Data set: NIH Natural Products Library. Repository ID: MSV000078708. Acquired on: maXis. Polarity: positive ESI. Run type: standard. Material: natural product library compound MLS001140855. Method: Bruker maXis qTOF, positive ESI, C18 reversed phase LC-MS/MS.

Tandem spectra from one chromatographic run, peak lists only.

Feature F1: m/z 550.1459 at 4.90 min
147.062 58; 197.072 98; 204.067 67; 206.081 79; 221.103 75; 226.044 92; 243.071 63; 263.103 100; 283.094 90; 535.197 85

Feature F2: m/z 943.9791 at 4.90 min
131.050 45; 253.101 42; 271.090 100; 272.090 43; 300.681 59; 426.514 57; 465.529 49; 531.351 51; 602.104 43; 714.111 47

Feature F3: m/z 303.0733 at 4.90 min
144.964 30; 146.057 72; 148.079 32; 175.031 33; 210.090 31; 211.074 100; 213.114 30; 217.071 30; 222.028 31; 283.108 62

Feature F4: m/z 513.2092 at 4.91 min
116.071 4; 167.115 3; 241.037 3; 271.088 100; 272.090 30; 273.104 13; 299.085 9; 339.003 3; 340.011 3; 502.608 4

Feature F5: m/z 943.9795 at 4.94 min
128.953 85; 203.056 81; 253.106 78; 364.988 100; 381.226 87; 409.856 94; 470.800 81; 597.103 81; 666.213 83; 709.936 100

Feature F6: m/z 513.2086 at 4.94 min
199.130 27; 216.087 34; 267.142 32; 269.179 36; 271.088 100; 272.083 49; 273.104 89; 274.105 28; 299.095 29; 422.095 37

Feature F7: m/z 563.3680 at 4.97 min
110.962 27; 111.079 27; 325.145 24; 335.097 33; 389.065 32; 424.089 32; 482.415 23; 509.719 24; 561.363 100; 563.371 34

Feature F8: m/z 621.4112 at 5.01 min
193.046 13; 214.915 13; 282.864 21; 297.109 14; 305.869 19; 318.848 16; 414.783 16; 468.953 14; 506.332 16; 621.419 100

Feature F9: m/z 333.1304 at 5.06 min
140.921 17; 145.059 20; 174.071 18; 189.051 21; 190.064 58; 191.069 46; 219.057 22; 249.079 67; 250.083 23; 277.073 100

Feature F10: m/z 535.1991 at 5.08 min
106.987 40; 124.053 35; 198.869 35; 205.026 39; 231.096 32; 257.083 62; 295.029 35; 331.056 78; 420.182 100; 421.187 53

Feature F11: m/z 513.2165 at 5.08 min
139.131 33; 140.110 37; 141.112 33; 205.085 100; 210.162 33; 231.103 36; 271.091 50; 272.091 36; 283.688 38; 370.203 40

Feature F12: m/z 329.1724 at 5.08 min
131.963 50; 153.064 52; 167.085 57; 184.051 55; 185.107 50; 196.082 68; 213.092 69; 241.087 100; 256.094 59; 259.094 50
